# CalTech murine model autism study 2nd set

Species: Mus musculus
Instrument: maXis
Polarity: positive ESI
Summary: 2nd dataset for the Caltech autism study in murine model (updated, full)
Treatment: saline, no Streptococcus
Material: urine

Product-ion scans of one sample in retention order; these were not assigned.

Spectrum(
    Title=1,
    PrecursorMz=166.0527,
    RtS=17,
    mz=[84.0438, 84.9611, 102.0531, 102.9676, 105.9617, 125.9894, 137.1001, 143.9962, 149.0280, 166.0537],
    intensity=[8, 22, 9, 10, 20, 8, 8, 27, 20, 100]
)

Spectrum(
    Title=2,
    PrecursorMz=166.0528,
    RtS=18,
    mz=[74.9548, 84.9576, 85.9451, 124.0497, 137.9897, 143.9928, 146.9802, 151.0963, 162.0076, 166.0548],
    intensity=[6, 9, 8, 7, 6, 14, 9, 9, 39, 100]
)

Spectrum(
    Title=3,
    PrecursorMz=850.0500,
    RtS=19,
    mz=[228.9211, 320.9180, 543.9536, 563.9765, 675.9850, 693.9803, 807.8683, 808.0011, 809.0055, 850.0526],
    intensity=[4, 5, 4, 7, 18, 6, 6, 100, 24, 47]
)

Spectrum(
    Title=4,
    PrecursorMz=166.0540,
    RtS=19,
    mz=[74.9515, 84.0357, 84.9591, 105.0272, 125.9880, 136.9527, 143.9585, 143.9988, 162.0096, 166.0535],
    intensity=[10, 14, 82, 13, 19, 11, 11, 100, 36, 33]
)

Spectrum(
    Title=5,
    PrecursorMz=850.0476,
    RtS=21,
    mz=[299.9298, 451.9601, 675.9849, 676.9834, 695.9875, 807.9078, 808.0022, 809.0071, 810.0183, 850.0442],
    intensity=[4, 4, 13, 4, 5, 4, 100, 21, 5, 28]
)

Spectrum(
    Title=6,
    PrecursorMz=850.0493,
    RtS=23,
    mz=[431.9450, 563.9702, 583.9831, 655.9637, 675.9766, 807.7299, 808.0002, 809.0043, 850.0522],
    intensity=[3, 6, 5, 3, 11, 4, 100, 18, 42]
)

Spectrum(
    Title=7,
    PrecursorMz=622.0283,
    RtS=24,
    mz=[124.0004, 162.0537, 204.9729, 272.9409, 413.9843, 477.9866, 491.7308, 540.0034, 577.2459, 622.0317],
    intensity=[5, 4, 4, 4, 11, 5, 4, 11, 4, 100]
)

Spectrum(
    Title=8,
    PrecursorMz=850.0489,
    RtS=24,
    mz=[245.9359, 359.9372, 460.9967, 543.9659, 583.9732, 655.9748, 675.9836, 808.0009, 809.0026, 850.0517],
    intensity=[9, 5, 6, 7, 8, 6, 12, 100, 9, 17]
)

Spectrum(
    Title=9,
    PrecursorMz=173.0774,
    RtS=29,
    mz=[84.9606, 122.0189, 125.9872, 143.9942, 145.9569, 150.0159, 154.0968, 167.9358, 169.9281, 173.0755],
    intensity=[18, 8, 8, 17, 10, 43, 9, 14, 10, 100]
)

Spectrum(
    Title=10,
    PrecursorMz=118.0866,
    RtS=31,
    mz=[115.5023, 118.0848],
    intensity=[13, 100]
)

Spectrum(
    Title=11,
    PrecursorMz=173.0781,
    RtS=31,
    mz=[83.0220, 120.9847, 125.9843, 130.9656, 143.9946, 149.9461, 150.0111, 160.9648, 162.0083, 173.0803],
    intensity=[12, 17, 12, 16, 18, 15, 48, 12, 12, 100]
)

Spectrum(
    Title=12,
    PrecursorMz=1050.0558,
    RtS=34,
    mz=[129.0518, 130.1617, 622.5768, 791.0153, 851.5684, 919.8464, 944.0093, 961.9589, 1005.9733, 1006.9807],
    intensity=[100, 6, 5, 6, 5, 6, 12, 5, 12, 7]
)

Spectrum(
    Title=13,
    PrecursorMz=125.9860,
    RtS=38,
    mz=[78.9815, 84.9592, 102.9529, 102.9698, 114.9906],
    intensity=[5, 100, 6, 17, 7]
)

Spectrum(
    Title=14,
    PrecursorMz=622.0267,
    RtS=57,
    mz=[212.9088, 214.9221, 245.9347, 266.9302, 274.9396, 287.9450, 289.9204, 476.0005, 540.0043, 622.0291],
    intensity=[6, 7, 5, 7, 10, 6, 6, 8, 17, 100]
)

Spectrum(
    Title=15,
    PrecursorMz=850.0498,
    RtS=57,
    mz=[227.9248, 245.9372, 319.9293, 563.9653, 635.9697, 675.9987, 807.9375, 808.0033, 808.9927, 850.0543],
    intensity=[6, 12, 12, 7, 6, 13, 10, 100, 24, 34]
)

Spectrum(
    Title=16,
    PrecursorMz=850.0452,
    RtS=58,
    mz=[235.1022, 299.9308, 304.9161, 543.9612, 563.9764, 583.9697, 675.9882, 808.0026, 809.0017, 850.0414],
    intensity=[4, 9, 5, 5, 6, 6, 12, 100, 20, 33]
)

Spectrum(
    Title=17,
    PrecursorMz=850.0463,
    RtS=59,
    mz=[245.9361, 563.9701, 675.9872, 677.9820, 685.8044, 695.9835, 807.8934, 808.0021, 808.9978, 850.0471],
    intensity=[4, 4, 9, 3, 3, 5, 4, 100, 11, 31]
)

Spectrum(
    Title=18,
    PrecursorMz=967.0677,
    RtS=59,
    mz=[342.8962, 677.9732, 786.6653, 789.9752, 791.0095, 921.7868, 922.0087, 922.1194, 923.0217, 924.0128],
    intensity=[7, 11, 5, 6, 5, 6, 100, 6, 19, 5]
)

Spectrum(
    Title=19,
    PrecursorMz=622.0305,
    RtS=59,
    mz=[233.0111, 245.9428, 288.9934, 292.9518, 331.0016, 351.9612, 393.9810, 489.4861, 540.0029, 622.0244],
    intensity=[8, 8, 9, 11, 8, 9, 12, 8, 17, 100]
)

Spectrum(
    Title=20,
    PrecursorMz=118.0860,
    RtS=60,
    mz=[116.9840, 116.9920, 117.0531, 117.9992, 118.0856, 118.1236],
    intensity=[17, 21, 11, 16, 100, 36]
)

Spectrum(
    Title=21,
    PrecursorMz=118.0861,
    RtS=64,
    mz=[116.9667, 117.9814, 118.0857, 118.1231],
    intensity=[28, 7, 100, 7]
)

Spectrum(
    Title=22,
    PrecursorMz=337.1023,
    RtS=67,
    mz=[109.1027, 236.9343, 249.0322, 258.8869, 259.8775, 273.1654, 293.2103, 302.9722, 314.8094, 337.1036],
    intensity=[14, 12, 11, 15, 14, 12, 16, 22, 17, 100]
)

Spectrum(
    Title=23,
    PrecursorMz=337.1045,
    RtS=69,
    mz=[131.0866, 175.9774, 188.9210, 223.9136, 242.9070, 292.9062, 313.9724, 332.8637, 335.1739, 337.1085],
    intensity=[10, 13, 7, 8, 7, 7, 7, 10, 7, 100]
)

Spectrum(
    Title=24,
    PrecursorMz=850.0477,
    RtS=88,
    mz=[299.9275, 543.9398, 636.2014, 675.9843, 738.6468, 807.9318, 807.9998, 809.0135, 848.0521, 850.0452],
    intensity=[5, 4, 5, 10, 4, 12, 100, 18, 4, 33]
)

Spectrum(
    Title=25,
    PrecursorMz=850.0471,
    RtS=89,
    mz=[245.9411, 337.9576, 432.9401, 543.9604, 675.9808, 693.9849, 808.0016, 809.0128, 810.0078, 850.0411],
    intensity=[11, 6, 8, 6, 7, 8, 100, 17, 10, 34]
)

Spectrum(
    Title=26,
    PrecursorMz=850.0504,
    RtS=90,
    mz=[245.9392, 319.9306, 543.9538, 582.7105, 583.9601, 635.9669, 675.9835, 808.0007, 809.0175, 850.0471],
    intensity=[6, 5, 7, 4, 8, 4, 17, 100, 7, 28]
)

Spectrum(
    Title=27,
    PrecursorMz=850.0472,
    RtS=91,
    mz=[83.0221, 208.9730, 563.9896, 635.9594, 675.9833, 695.9789, 807.9139, 808.0031, 808.9994, 850.0476],
    intensity=[4, 5, 6, 8, 13, 8, 8, 100, 16, 39]
)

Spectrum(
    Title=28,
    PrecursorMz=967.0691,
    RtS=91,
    mz=[242.9301, 330.9933, 339.9269, 538.7894, 626.5071, 711.2024, 789.9828, 922.0117, 923.0217, 924.0071],
    intensity=[4, 5, 4, 4, 4, 4, 12, 100, 26, 7]
)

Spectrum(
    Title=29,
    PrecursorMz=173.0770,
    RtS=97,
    mz=[84.9601, 102.9716, 125.9844, 143.9936, 144.9610, 162.0086, 162.0732, 173.0783],
    intensity=[48, 45, 10, 32, 14, 41, 9, 100]
)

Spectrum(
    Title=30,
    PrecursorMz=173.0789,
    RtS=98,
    mz=[84.9599, 102.9740, 119.1099, 128.0185, 132.0013, 143.9755, 143.9978, 144.9626, 162.0092, 173.0779],
    intensity=[54, 15, 11, 12, 10, 11, 47, 21, 36, 100]
)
